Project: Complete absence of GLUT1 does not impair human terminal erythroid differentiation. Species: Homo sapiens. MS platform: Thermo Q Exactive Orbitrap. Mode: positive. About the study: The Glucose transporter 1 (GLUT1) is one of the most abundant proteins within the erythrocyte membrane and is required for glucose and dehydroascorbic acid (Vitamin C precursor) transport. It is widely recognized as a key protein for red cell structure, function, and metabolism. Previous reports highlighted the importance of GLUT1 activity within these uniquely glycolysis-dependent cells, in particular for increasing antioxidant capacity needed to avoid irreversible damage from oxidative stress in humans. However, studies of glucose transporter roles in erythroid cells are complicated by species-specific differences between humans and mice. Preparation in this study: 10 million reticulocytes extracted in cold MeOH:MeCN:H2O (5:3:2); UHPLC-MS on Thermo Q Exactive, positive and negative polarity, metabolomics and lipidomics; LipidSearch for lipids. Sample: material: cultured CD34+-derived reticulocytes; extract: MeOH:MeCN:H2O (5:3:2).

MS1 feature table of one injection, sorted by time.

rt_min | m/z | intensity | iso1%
3.68 | 449.3619 | 1.3e4 | -
3.68 | 471.3440 | 1.3e4 | -
3.68 | 106.0404 | 1.3e4 | -
3.68 | 82.0658 | 1.3e4 | -
3.68 | 139.0977 | 1.2e4 | -
3.68 | 150.0661 | 1.1e4 | -
3.68 | 121.0762 | 1.1e4 | -
3.68 | 178.1085 | 1.1e4 | -
3.68 | 101.0350 | 1.1e4 | -
3.68 | 174.0899 | 1.0e4 | -
3.68 | 193.1083 | 9.8e3 | -
3.68 | 166.1338 | 9.6e3 | -
3.68 | 206.0667 | 9.2e3 | -
3.68 | 150.0899 | 9.0e3 | -
3.68 | 878.2810 | 9.0e3 | 87
3.68 | 208.1555 | 8.7e3 | -
3.68 | 191.1286 | 7.8e3 | -
3.68 | 301.1407 | 7.2e3 | -
3.68 | 133.0635 | 7.0e3 | -
3.68 | 857.2026 | 5.7e3 | -
3.68 | 496.4204 | 5.6e3 | -
3.68 | 87.0923 | 1.7e5 | -
3.68 | 213.1095 | 1.3e5 | 10
3.68 | 97.0765 | 1.3e5 | -
3.68 | 99.0922 | 5.8e4 | -
3.68 | 70.0660 | 5.8e4 | -
3.68 | 113.1076 | 5.5e4 | -
3.68 | 84.0644 | 2.4e4 | -
3.68 | 114.1029 | 2.4e4 | -
3.68 | 426.3722 | 2.4e4 | -
3.68 | 383.3304 | 2.3e4 | -
3.68 | 850.2497 | 2.2e4 | 72
3.68 | 217.1045 | 2.0e4 | -
3.68 | 154.1337 | 1.8e4 | -
3.68 | 115.0869 | 1.4e4 | -
3.68 | 100.0510 | 1.4e4 | -
3.68 | 181.1446 | 1.3e4 | -
3.68 | 129.0659 | 1.3e4 | -
3.68 | 218.1034 | 1.2e4 | -
3.68 | 142.0974 | 1.1e4 | -
